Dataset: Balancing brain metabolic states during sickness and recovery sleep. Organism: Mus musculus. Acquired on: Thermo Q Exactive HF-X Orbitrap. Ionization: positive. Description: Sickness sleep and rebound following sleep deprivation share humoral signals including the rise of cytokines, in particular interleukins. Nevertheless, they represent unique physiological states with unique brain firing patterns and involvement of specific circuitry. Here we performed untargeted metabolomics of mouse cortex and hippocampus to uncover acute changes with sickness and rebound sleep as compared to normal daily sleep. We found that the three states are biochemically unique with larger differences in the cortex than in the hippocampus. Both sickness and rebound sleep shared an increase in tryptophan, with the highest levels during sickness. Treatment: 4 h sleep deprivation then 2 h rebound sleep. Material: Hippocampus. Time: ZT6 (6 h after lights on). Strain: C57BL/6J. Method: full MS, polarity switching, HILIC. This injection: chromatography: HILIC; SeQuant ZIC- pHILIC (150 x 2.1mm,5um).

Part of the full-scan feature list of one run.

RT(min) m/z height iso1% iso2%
12.32 122.0809 2.9e6 - -
12.32 178.9751 1.9e6 - -
12.32 86.0598 1.9e6 - -
12.34 135.1012 2.7e6 - -
12.36 176.9514 1.1e6 - -
12.38 103.0863 6.7e5 - -
12.39 86.0599 1.9e6 3 -
12.39 194.0027 5.3e5 - -
12.41 100.1118 5.2e5 - -
12.41 401.8779 4.7e5 - -
12.43 124.0867 2.3e6 - -
12.43 176.9521 1.0e6 - -
12.45 158.9605 5.3e6 - -
12.45 130.0496 3.8e6 - -
12.45 98.9839 2.0e6 - -
12.45 193.9925 6.2e5 - -
12.45 212.0890 5.0e5 - -
12.49 132.1017 3.0e6 - -
12.49 128.1068 2.4e6 - -
12.49 212.0897 5.1e5 - -
12.51 114.0659 5.1e6 - -
12.51 176.9524 8.3e5 - -
12.53 194.0840 4.0e6 - -
12.54 104.0703 6.2e6 - -
12.56 130.0496 3.8e6 - -
12.58 191.1385 7.9e5 - -
12.62 194.0196 3.7e5 - -
12.64 176.9897 9.9e5 - -
12.66 122.0808 2.7e6 - -
12.69 322.0759 3.7e6 11 -
12.69 352.9225 5.6e5 - -
12.69 176.9503 4.9e5 - -
12.71 194.0840 4.3e6 - -
12.71 176.9898 1.0e6 - -
12.71 176.9669 9.3e5 - -
12.71 212.0888 5.0e5 - -
12.71 212.0898 4.3e5 - -
12.73 116.0703 8.2e5 - -
12.73 304.0653 3.3e5 - -
12.73 218.1494 2.8e5 - -
12.75 130.0496 3.3e6 - -
12.75 133.0968 9.6e5 - -
12.75 352.9887 3.5e5 - -
12.77 212.1008 4.5e5 - -
12.79 124.0867 2.0e6 - -
12.81 194.0840 3.8e6 - -
12.81 122.0809 2.8e6 - -
12.81 176.9898 9.7e5 - -
12.81 176.9527 5.7e5 - -
12.82 352.9172 2.8e5 - -
12.86 72.0806 6.5e5 - -
12.88 144.1017 2.3e6 7 -
12.88 513.0551 2.8e5 - -
12.90 194.0843 4.2e6 - -
12.90 137.0707 2.1e6 - -
12.90 176.9663 1.0e6 - -
12.90 123.5940 7.5e5 - -
12.90 176.9847 2.8e5 - -
12.96 98.9840 1.7e6 - -
12.96 176.9901 9.3e5 - -
12.96 84.0807 2.8e5 - -
12.97 352.9229 4.8e5 - -
13.01 104.0705 5.7e6 - -
13.01 255.0971 3.9e5 - -
13.03 137.0709 6.1e6 6 -
13.03 176.9664 8.5e5 - -
13.05 135.1013 3.0e6 - -
13.07 98.9841 1.7e6 - -
13.09 176.9664 9.1e5 - -
13.09 336.9145 4.7e5 - -
13.10 176.9770 6.1e5 - -
13.12 104.0705 5.7e6 - -
13.12 114.0662 4.9e6 - -
13.12 124.0869 1.9e6 - -
13.12 352.9233 6.3e5 - -
13.14 176.9523 8.8e5 - -
13.14 193.9926 4.3e5 - -
13.14 212.0703 3.3e5 - -
13.14 193.9763 3.3e5 - -
13.16 98.9841 1.4e6 - -
13.20 198.9528 3.4e6 - -
13.20 135.1015 2.7e6 - -
13.20 352.9222 5.5e5 - -
13.22 130.0498 3.4e6 - -
13.22 352.9882 3.4e5 - -
13.24 176.9896 8.8e5 - -
13.25 122.0811 3.0e6 - -
13.25 232.1653 3.4e5 - -
13.29 198.9530 3.2e6 - -
13.29 176.9902 9.5e5 - -
13.31 904.7690 7.1e5 - -
13.35 176.9665 1.0e6 - -
13.35 147.1127 9.0e5 - -
13.35 212.0891 4.8e5 - -
13.37 114.0661 4.5e6 - -
13.37 135.1015 2.8e6 - -
13.37 193.9932 3.7e5 - -
13.39 352.8815 3.1e5 - -
13.40 176.9522 8.8e5 - -
13.40 193.9760 3.3e5 - -
